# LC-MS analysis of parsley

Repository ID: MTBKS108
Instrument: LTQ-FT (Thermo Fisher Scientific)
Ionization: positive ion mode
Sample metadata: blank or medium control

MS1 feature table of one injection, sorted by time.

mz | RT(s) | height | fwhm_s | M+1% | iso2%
394.932 | 4945 | 1.1e4 | 81 | - | -
368.602 | 4945 | 9.0e3 | 58 | - | -
425.313 | 4945 | 7.7e3 | 50 | - | -
382.246 | 4945 | 7.5e3 | 61 | - | -
552.915 | 4950 | 1.6e4 | 42 | - | -
502.648 | 4950 | 1.1e4 | 15 | - | -
394.940 | 4950 | 9.8e3 | 13 | - | -
512.273 | 4950 | 9.5e3 | 56 | - | -
358.368 | 4952 | 8.9e3 | 118 | - | -
540.426 | 4954 | 1.9e4 | 16 | 26 | -
394.935 | 4956 | 9.4e3 | 23 | - | -
691.085 | 4960 | 1.8e4 | 12 | - | -
425.287 | 4960 | 8.1e3 | 21 | - | -
368.583 | 4960 | 7.1e3 | 29 | - | -
480.813 | 4964 | 5.7e3 | 193 | - | -
325.256 | 4966 | 6.1e3 | 35 | - | -
368.594 | 4966 | 5.9e3 | 29 | - | -
502.618 | 4968 | 1.5e4 | 29 | - | -
789.819 | 4968 | 1.2e4 | 25 | - | -
394.917 | 4968 | 1.2e4 | 21 | - | -
921.452 | 4968 | 8.5e3 | 35 | - | -
425.294 | 4968 | 7.6e3 | 27 | - | -
614.290 | 4970 | 1.1e4 | 8 | - | -
552.864 | 4970 | 1.0e4 | 11 | - | -
359.261 | 4970 | 1.0e4 | 35 | - | -
1105.730 | 4970 | 9.5e3 | 21 | - | -
691.071 | 4970 | 8.7e3 | 8 | - | -
460.735 | 4970 | 8.3e3 | 19 | - | -
502.607 | 4970 | 7.6e3 | 23 | - | -
368.589 | 4970 | 7.1e3 | 21 | - | -
345.282 | 4970 | 6.4e3 | 13 | - | -
324.207 | 4972 | 1.0e4 | 41 | - | -
1354.000 | 4972 | 9.0e3 | 33 | - | -
1348.918 | 4972 | 7.7e3 | 39 | - | -
614.341 | 4979 | 1.8e4 | 12 | - | -
223.064 | 4979 | 6.0e3 | 21 | - | -
376.288 | 4983 | 8.2e3 | 14 | - | -
342.254 | 4985 | 1.1e4 | 27 | - | -
394.927 | 4985 | 9.9e3 | 25 | - | -
460.741 | 4985 | 6.9e3 | 31 | - | -
368.595 | 4987 | 7.0e3 | 21 | - | -
425.300 | 4987 | 6.2e3 | 23 | - | -
1382.199 | 4989 | 1.1e4 | 29 | - | -
345.282 | 4989 | 6.0e3 | 21 | - | -
323.240 | 4991 | 1.1e4 | 29 | - | -
789.834 | 4993 | 1.3e4 | 12 | - | -
343.266 | 4993 | 1.3e4 | 41 | - | -
512.272 | 4997 | 7.6e3 | 27 | - | -
614.358 | 4999 | 1.3e4 | 16 | - | -
789.876 | 4999 | 1.1e4 | 10 | - | -
691.153 | 4999 | 9.9e3 | 13 | - | -
425.329 | 4999 | 6.4e3 | 10 | - | -
383.259 | 4999 | 5.6e3 | 33 | - | -
502.645 | 5001 | 1.4e4 | 25 | - | -
394.935 | 5001 | 1.1e4 | 37 | - | -
1105.798 | 5004 | 1.1e4 | 19 | - | -
394.941 | 5004 | 1.1e4 | 25 | - | -
324.207 | 5004 | 9.9e3 | 25 | - | -
921.503 | 5004 | 9.0e3 | 25 | - | -
368.606 | 5004 | 8.4e3 | 54 | - | -
460.757 | 5004 | 7.8e3 | 25 | - | -
368.611 | 5004 | 7.7e3 | 21 | - | -
425.320 | 5004 | 7.6e3 | 18 | - | -
368.614 | 5004 | 7.4e3 | 16 | - | -
413.233 | 5006 | 5.9e3 | 27 | - | -
425.314 | 5008 | 7.9e3 | 39 | - | -
546.597 | 5008 | 5.9e3 | 54 | - | -
502.653 | 5010 | 1.4e4 | 16 | - | -
1382.227 | 5010 | 1.1e4 | 23 | - | -
376.288 | 5010 | 1.0e4 | 25 | 21 | -
552.888 | 5012 | 1.6e4 | 14 | - | -
502.626 | 5012 | 1.1e4 | 23 | - | -
1382.181 | 5012 | 1.1e4 | 27 | - | -
345.282 | 5012 | 7.0e3 | 43 | - | -
691.094 | 5018 | 1.8e4 | 25 | - | -
614.295 | 5018 | 1.1e4 | 8 | - | -
614.315 | 5018 | 9.9e3 | 14 | - | -
502.610 | 5018 | 6.8e3 | 15 | - | -
382.246 | 5018 | 6.5e3 | 50 | - | -
394.911 | 5018 | 5.9e3 | 13 | - | -
460.750 | 5020 | 9.4e3 | 19 | - | -
323.240 | 5022 | 1.1e4 | 58 | - | -
376.288 | 5022 | 1.0e4 | 40 | 32 | -
921.473 | 5022 | 8.4e3 | 29 | - | -
512.272 | 5022 | 7.1e3 | 29 | - | -
368.594 | 5022 | 6.8e3 | 48 | - | -
837.211 | 5022 | 5.8e3 | 184 | - | -
552.876 | 5026 | 1.9e4 | 10 | - | -
425.308 | 5028 | 8.3e3 | 23 | - | -
614.349 | 5032 | 2.0e4 | 10 | - | -
614.356 | 5032 | 1.5e4 | 12 | - | -
552.916 | 5032 | 1.5e4 | 19 | - | -
342.254 | 5032 | 1.2e4 | 73 | - | -
502.659 | 5032 | 1.1e4 | 19 | - | -
358.368 | 5032 | 8.5e3 | 99 | - | -
359.261 | 5034 | 1.3e4 | 119 | - | -
552.905 | 5036 | 2.0e4 | 17 | - | -
502.642 | 5036 | 1.3e4 | 17 | - | -
394.936 | 5036 | 8.3e3 | 17 | - | -
460.756 | 5036 | 7.4e3 | 12 | - | -
